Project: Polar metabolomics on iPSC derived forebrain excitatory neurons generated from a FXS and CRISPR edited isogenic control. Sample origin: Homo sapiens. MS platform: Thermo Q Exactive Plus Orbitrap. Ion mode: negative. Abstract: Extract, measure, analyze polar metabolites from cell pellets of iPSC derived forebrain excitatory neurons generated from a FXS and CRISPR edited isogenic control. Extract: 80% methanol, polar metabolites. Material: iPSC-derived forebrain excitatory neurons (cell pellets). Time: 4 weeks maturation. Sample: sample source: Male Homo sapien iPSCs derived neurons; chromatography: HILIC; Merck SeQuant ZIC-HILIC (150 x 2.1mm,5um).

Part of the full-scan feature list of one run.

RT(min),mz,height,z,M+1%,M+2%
10.85,152.082,3.6e4,-,-,-
10.85,422.974,1.0e5,1,11,-
10.85,228.921,5.1e4,-,-,-
10.87,165.040,9.8e4,-,-,-
10.87,189.041,5.7e4,-,-,-
10.87,117.045,5.5e4,-,-,-
10.87,218.104,5.1e4,-,-,-
10.87,186.964,4.2e4,-,-,-
10.87,256.084,3.6e4,-,-,-
10.87,206.068,3.3e4,-,-,-
10.90,201.078,1.7e5,-,-,-
10.90,199.062,1.1e5,-,-,-
10.90,205.073,8.9e4,-,-,-
10.90,185.046,8.6e4,-,-,-
10.90,203.057,8.3e4,-,-,-
10.90,176.046,8.1e4,-,-,-
10.90,213.078,7.9e4,-,-,-
10.90,177.041,7.4e4,-,-,-
10.90,230.104,7.2e4,-,-,-
10.90,190.061,6.6e4,-,-,-
10.90,253.084,6.6e4,-,-,-
10.90,115.029,6.4e4,-,-,-
10.90,189.089,4.7e4,-,-,-
10.90,238.073,4.5e4,-,-,-
10.90,227.068,4.2e4,-,-,-
10.90,270.111,4.0e4,-,-,-
10.90,242.068,3.7e4,-,-,-
10.90,92.032,3.6e4,-,-,-
10.90,165.018,3.5e4,-,-,-
10.90,254.105,3.5e4,-,-,-
10.90,228.052,3.2e4,-,-,-
10.90,103.002,3.1e4,-,-,-
10.90,362.067,5.1e4,1,16,-
10.92,237.089,8.3e4,-,-,-
10.92,588.076,5.4e4,1,24,-
10.92,246.062,4.8e4,-,-,-
10.92,187.098,4.1e4,-,-,-
10.92,231.100,3.6e4,-,-,-
10.92,200.986,3.4e4,-,-,-
10.92,275.089,3.3e4,-,-,-
10.93,610.114,3.1e4,-,-,-
10.95,264.943,9.5e4,-,-,-
10.95,153.066,3.7e4,-,-,-
10.95,633.128,9.3e4,1,24,9
10.97,667.065,1.6e5,1,50,55
10.97,709.118,5.7e4,-,-,-
10.97,230.964,5.7e4,-,-,-
11.00,214.073,1.8e5,-,-,-
11.00,89.013,1.5e5,-,-,-
11.00,156.056,1.3e5,-,-,-
11.00,200.094,1.3e5,-,-,-
11.00,172.051,9.8e4,-,-,-
11.00,143.035,9.8e4,-,-,-
11.00,226.073,9.5e4,-,-,-
11.00,261.073,8.9e4,1,7,-
11.00,182.046,8.7e4,-,-,-
11.00,243.100,8.4e4,-,-,-
11.00,224.094,7.5e4,-,-,-
11.00,232.084,6.4e4,-,-,-
11.00,197.057,6.2e4,-,-,-
11.00,230.068,5.7e4,-,-,-
11.00,252.100,5.6e4,-,-,-
11.00,181.051,5.4e4,-,-,-
11.00,244.084,5.1e4,-,-,-
11.00,192.077,4.4e4,-,-,-
11.00,238.084,4.3e4,-,-,-
11.00,176.926,4.1e4,-,-,-
11.00,222.078,4.0e4,-,-,-
11.00,170.072,3.7e4,-,-,-
11.00,239.068,3.7e4,-,-,-
11.00,257.079,3.6e4,-,-,-
11.00,249.089,3.5e4,-,-,-
11.00,163.050,3.5e4,-,-,-
11.00,258.100,3.4e4,-,-,-
11.00,227.093,3.4e4,-,-,-
11.00,135.050,3.4e4,-,-,-
11.00,294.111,3.2e4,-,-,-
11.00,268.095,3.2e4,-,-,-
11.00,306.067,3.2e4,-,-,-
11.02,352.959,2.7e5,1,4,3
11.02,247.057,1.2e5,1,7,-
11.02,229.046,5.8e4,-,-,-
11.02,119.043,3.8e4,-,-,-
11.02,186.067,3.5e4,-,-,-
11.02,136.039,3.4e4,-,-,-
11.05,117.019,1.3e5,-,-,-
11.05,282.953,5.4e4,-,-,-
11.07,216.919,2.3e5,-,-,-
11.07,225.089,1.4e5,1,13,-
11.07,96.963,1.3e5,-,-,-
11.07,314.896,6.9e4,-,-,-
11.07,124.039,4.4e4,-,-,-
11.07,219.088,4.2e4,-,-,-
11.07,141.066,3.7e4,-,-,-
11.07,187.081,3.4e4,-,-,-
11.07,272.915,3.4e4,-,-,-
11.07,236.893,7.1e4,-,-,-
11.09,98.963,1.5e5,-,-,-
11.09,118.941,8.3e4,-,-,-
11.09,196.932,7.1e4,-,-,-
11.09,176.916,7.0e4,-,-,-
11.09,195.926,6.3e4,-,-,-
11.09,96.928,5.6e4,-,-,-
11.09,71.012,3.8e4,-,-,-
11.09,127.014,3.4e4,-,-,-
11.09,97.963,3.3e4,-,-,-
11.09,252.915,3.2e4,-,-,-
11.10,254.904,1.4e5,-,-,-
11.12,82.040,2.3e5,-,-,-
11.12,97.958,1.5e5,-,-,-
11.12,104.024,8.7e4,-,-,-
11.12,134.071,8.5e4,-,-,-
11.12,79.956,8.1e4,-,-,-
11.12,96.989,4.9e4,-,-,-
11.12,84.019,4.8e4,-,-,-
11.12,97.003,4.3e4,-,-,-
11.12,96.965,4.1e4,-,-,-
11.12,115.014,3.8e4,-,-,-
11.12,93.044,3.7e4,-,-,-
11.12,176.065,3.3e4,-,-,-
11.12,334.870,3.2e4,-,-,-
11.14,96.962,1.2e5,-,-,-
11.14,336.878,6.5e4,-,-,-
11.14,336.868,4.7e4,-,-,-
11.14,100.003,4.0e4,-,-,-
11.14,144.019,3.8e4,-,-,-
11.14,218.905,3.8e4,-,-,-
11.17,189.041,4.9e4,-,-,-
11.19,482.962,1.3e5,-,-,-
11.19,117.074,3.3e4,-,-,-
11.22,191.026,3.3e4,-,-,-
11.22,115.002,3.3e4,-,-,-
11.24,85.028,2.1e5,-,-,-
11.24,214.968,1.1e5,-,-,-
11.24,98.973,3.6e4,-,-,-
11.27,158.081,4.2e4,-,-,-
11.29,72.008,3.8e4,-,-,-
11.29,95.060,3.7e4,-,-,-
11.29,197.082,3.4e4,-,-,-
11.29,187.098,3.4e4,-,-,-
11.29,108.032,3.3e4,-,-,-
11.29,123.038,3.2e4,-,-,-
11.31,167.107,3.4e4,-,-,-
11.32,292.924,1.0e5,-,-,-
11.34,191.010,4.9e4,-,-,-
11.34,115.029,3.5e4,-,-,-
11.34,158.054,3.5e4,-,-,-
11.36,314.906,2.3e5,-,-,-
11.36,254.913,2.2e5,-,-,-
11.36,338.989,1.4e5,-,-,-
11.36,175.024,1.3e5,-,-,-
11.36,334.880,8.1e4,-,-,-
11.36,205.035,5.2e4,-,-,-
11.36,604.071,4.9e4,1,18,-
11.36,412.870,4.6e4,1,29,-
11.36,157.013,4.2e4,-,-,-
11.36,356.862,4.1e4,-,-,-
11.39,104.034,3.8e4,-,-,-
11.39,94.971,3.2e4,-,-,-
11.39,450.829,3.2e4,-,-,-
11.41,412.883,5.2e4,-,-,-
11.41,330.871,3.3e4,-,-,-
11.41,249.025,3.2e4,-,-,-
11.44,236.903,1.2e5,-,-,-
11.44,434.865,6.4e4,-,-,-
11.44,94.037,3.6e4,-,-,-
11.46,238.898,3.5e4,-,-,-
11.48,158.081,3.5e4,-,-,-
11.48,84.019,3.4e4,-,-,-
11.53,336.888,1.4e5,-,-,-
11.53,164.065,3.6e4,-,-,-
11.53,304.079,3.5e4,-,-,-
11.56,158.924,4.6e4,-,-,-
11.58,154.965,1.0e5,-,-,-
11.61,90.932,3.7e4,-,-,-
11.63,200.173,3.2e4,-,-,-
11.65,80.964,2.6e5,-,-,-
11.65,238.910,7.4e4,-,-,-
11.65,118.003,5.4e4,-,-,-
11.65,104.024,4.4e4,-,-,-
11.65,126.030,4.2e4,-,-,-
11.65,217.073,4.0e4,-,-,-
11.65,123.030,3.7e4,-,-,-
11.65,146.046,3.3e4,-,-,-
11.65,123.038,3.3e4,-,-,-
11.68,456.847,5.1e4,-,-,-
11.70,117.018,1.3e5,-,-,-
11.70,314.880,4.2e4,-,-,-
11.75,139.006,4.3e4,-,-,-
11.77,232.893,3.6e4,-,-,-
11.80,165.018,4.0e4,-,-,-
11.82,94.003,1.3e5,-,-,-
11.82,132.019,8.3e4,-,-,-
11.82,143.035,8.1e4,-,-,-
11.82,176.057,7.3e4,-,-,-
11.82,115.014,5.7e4,-,-,-
11.82,98.035,5.4e4,-,-,-
11.82,254.876,5.2e4,-,-,-
11.82,189.041,5.0e4,-,-,-
11.82,84.019,4.6e4,-,-,-
11.82,123.030,4.5e4,-,-,-
11.82,246.100,4.4e4,-,-,-
11.82,115.029,4.4e4,-,-,-
11.82,220.084,4.4e4,-,-,-
11.82,215.057,4.0e4,-,-,-
11.82,119.043,3.9e4,-,-,-
11.82,127.014,3.6e4,-,-,-
11.82,141.029,3.4e4,-,-,-
11.82,221.104,3.3e4,-,-,-
11.82,256.084,3.3e4,-,-,-
11.82,131.043,3.3e4,-,-,-
11.82,234.100,3.2e4,-,-,-
11.82,181.051,3.1e4,-,-,-
11.85,80.964,2.8e5,-,-,-
11.85,147.030,8.9e4,-,-,-
11.85,199.062,8.5e4,-,-,-
11.85,136.961,6.1e4,-,-,-
11.85,215.093,5.9e4,-,-,-
11.85,217.073,5.8e4,-,-,-
11.85,170.046,5.7e4,-,-,-
11.85,182.046,5.7e4,-,-,-
11.85,220.899,5.6e4,-,-,-
11.85,192.077,5.5e4,-,-,-
11.85,132.039,5.3e4,-,-,-
11.85,144.019,4.7e4,-,-,-
11.85,219.088,4.2e4,-,-,-
11.85,197.083,4.1e4,-,-,-
11.85,218.104,3.7e4,-,-,-
11.85,137.054,3.6e4,-,-,-
11.85,158.054,3.6e4,-,-,-
11.85,201.089,3.6e4,-,-,-
11.85,217.084,3.4e4,-,-,-
11.85,226.084,3.3e4,-,-,-
11.85,186.067,3.3e4,-,-,-
11.92,118.003,4.9e4,-,-,-
11.92,178.073,3.2e4,-,-,-
11.94,146.046,3.2e4,-,-,-
11.94,141.066,3.2e4,-,-,-
11.99,126.030,3.8e4,-,-,-
12.02,185.154,4.8e4,-,-,-
12.09,117.020,1.1e5,-,-,-
12.09,229.084,6.3e4,-,-,-
12.09,135.944,5.0e4,-,-,-
12.09,108.032,3.8e4,-,-,-
12.09,207.088,3.8e4,-,-,-
12.11,386.034,1.4e5,1,11,13
12.11,134.071,8.6e4,-,-,-
12.11,159.030,8.2e4,-,-,-
12.11,104.024,5.8e4,-,-,-
12.11,97.003,4.2e4,-,-,-
12.11,94.040,3.9e4,-,-,-
12.11,172.070,3.8e4,-,-,-
12.11,153.030,3.7e4,-,-,-
12.11,122.071,3.6e4,-,-,-
12.11,137.054,3.4e4,-,-,-
12.14,140.045,7.8e4,-,-,-
12.14,180.077,5.0e4,-,-,-
12.14,126.030,4.4e4,-,-,-
12.14,115.050,3.6e4,-,-,-
12.14,201.089,3.5e4,-,-,-
12.16,164.065,3.3e4,-,-,-
12.21,156.942,3.6e4,-,-,-
12.26,117.020,1.2e5,-,-,-
12.26,76.003,4.9e4,-,-,-
12.26,115.014,3.9e4,-,-,-
12.26,215.057,3.7e4,-,-,-
12.26,119.035,3.6e4,-,-,-
12.26,186.041,3.2e4,-,-,-
12.28,141.066,3.3e4,-,-,-
12.28,117.055,3.2e4,-,-,-
12.31,104.034,3.3e4,-,-,-
12.33,252.924,6.1e4,-,-,-
12.33,260.892,5.3e4,-,-,-
12.33,156.942,3.9e4,-,-,-
12.33,71.012,3.8e4,-,-,-
12.36,117.019,7.5e4,-,-,-
12.36,234.913,6.7e4,-,-,-
12.36,107.037,4.6e4,-,-,-
12.38,80.964,2.6e5,-,-,-
12.38,197.894,4.4e4,-,-,-
12.40,178.883,1.0e5,-,-,-
12.40,132.039,3.5e4,-,-,-
12.43,274.873,6.5e4,-,-,-
12.45,224.916,4.4e4,-,-,-
12.48,76.969,2.7e5,-,-,-
12.48,90.970,2.4e5,-,-,-
12.48,74.992,8.8e4,-,-,-
12.48,216.916,4.2e4,-,-,-
12.50,80.964,2.7e5,-,-,-
12.50,170.942,1.2e5,-,-,-
12.50,125.899,3.2e4,-,-,-
12.53,182.046,5.3e4,-,-,-
12.53,187.073,4.7e4,-,-,-
12.55,192.911,3.8e4,-,-,-
12.57,211.097,3.4e4,-,-,-
12.62,228.089,1.4e5,-,-,-
12.62,225.089,1.3e5,-,-,-
12.62,147.030,1.2e5,-,-,-
12.62,117.019,1.2e5,-,-,-
12.62,199.062,1.0e5,-,-,-
12.62,155.035,9.3e4,-,-,-
12.62,172.051,8.9e4,-,-,-
12.62,132.019,8.0e4,-,-,-
12.62,241.084,7.9e4,-,-,-
12.62,170.046,6.8e4,-,-,-
12.62,230.068,6.6e4,-,-,-
12.62,218.068,6.3e4,-,-,-
12.62,164.065,5.6e4,-,-,-
12.62,137.046,5.5e4,-,-,-
12.62,212.057,5.4e4,-,-,-
12.62,218.104,5.1e4,-,-,-
12.62,195.067,4.7e4,-,-,-
12.62,149.054,4.7e4,-,-,-
12.62,84.019,4.6e4,-,-,-
12.62,119.035,4.5e4,-,-,-
12.62,197.083,4.2e4,-,-,-
12.62,144.019,4.2e4,-,-,-
12.62,187.098,4.0e4,-,-,-
12.62,188.093,4.0e4,-,-,-
12.62,227.105,3.9e4,-,-,-
12.62,227.068,3.7e4,-,-,-
12.62,281.116,3.6e4,-,-,-
12.62,227.093,3.5e4,-,-,-
12.62,238.085,3.5e4,-,-,-
12.62,264.100,3.4e4,-,-,-
12.62,160.070,3.4e4,-,-,-
12.62,270.111,3.4e4,-,-,-
12.62,256.095,3.3e4,-,-,-
12.62,257.079,3.2e4,-,-,-
12.62,136.039,3.2e4,-,-,-
12.62,226.085,3.2e4,-,-,-
12.65,94.040,5.6e4,-,-,-
12.65,265.057,4.0e4,-,-,-
12.65,76.003,3.4e4,-,-,-
12.67,111.027,3.8e4,-,-,-
12.67,128.526,3.3e4,-,-,-
12.67,125.899,3.2e4,-,-,-
12.69,117.019,9.5e4,-,-,-
12.69,94.003,8.8e4,-,-,-
12.69,176.057,4.9e4,-,-,-
12.69,146.101,4.0e4,-,-,-
12.69,213.186,3.8e4,-,-,-
12.69,441.985,3.5e4,1,18,-
12.69,417.993,3.5e4,-,-,-
12.69,168.041,3.3e4,-,-,-
12.70,447.942,1.4e5,1,16,42
12.70,462.004,9.3e4,-,-,-
12.72,216.051,2.3e5,-,-,-
12.72,284.041,1.6e5,-,-,-
12.72,440.022,1.5e5,1,14,-
12.72,444.943,1.0e5,-,-,-
12.72,146.045,5.3e4,-,-,-
12.72,559.982,3.8e4,-,-,-
12.72,125.899,3.8e4,-,-,-
12.72,100.003,3.5e4,-,-,-
12.72,663.115,1.1e5,1,23,7
12.72,445.942,9.8e4,-,-,-
12.72,446.943,6.8e4,-,-,-
12.72,418.040,4.7e4,1,13,-
12.72,685.097,4.0e4,1,24,-
12.74,196.061,1.2e5,-,-,-
12.74,159.527,9.3e4,-,-,-
12.74,209.009,7.5e4,-,-,-
12.74,443.942,7.0e4,-,-,-
12.74,165.018,7.0e4,-,-,-
12.74,364.026,5.1e4,-,-,-
12.74,358.009,3.6e4,-,-,-
12.75,302.070,4.4e4,-,-,-
12.77,80.964,2.6e5,-,-,-
12.77,441.944,8.3e4,-,-,-
12.77,320.078,5.8e4,-,-,-
12.82,125.899,3.4e4,-,-,-
12.82,160.892,3.1e4,-,-,-
12.84,117.020,7.0e4,-,-,-
12.84,182.046,4.2e4,-,-,-
12.84,144.019,3.3e4,-,-,-
12.91,238.898,3.3e4,-,-,-
12.98,220.899,4.2e4,-,-,-
12.98,252.924,3.7e4,-,-,-
13.01,128.932,2.5e5,-,-,-
13.01,178.883,7.6e4,-,-,-
13.01,254.876,4.2e4,-,-,-
13.03,105.935,1.0e5,-,-,-
13.03,117.019,8.8e4,-,-,-
13.03,107.933,5.0e4,-,-,-
13.03,125.899,4.4e4,-,-,-
13.03,114.935,4.4e4,-,-,-
13.08,117.927,2.4e5,-,-,-
13.08,117.019,1.2e5,-,-,-
13.08,182.046,6.8e4,-,-,-
13.08,190.062,6.1e4,-,-,-
13.08,212.057,5.1e4,-,-,-
13.08,215.057,3.8e4,-,-,-
13.08,218.104,3.8e4,-,-,-
13.08,207.088,3.4e4,-,-,-
13.08,271.095,3.3e4,-,-,-
13.08,153.066,3.3e4,-,-,-
13.11,200.094,8.9e4,-,-,-
13.11,170.046,5.8e4,-,-,-
13.11,149.054,5.0e4,-,-,-
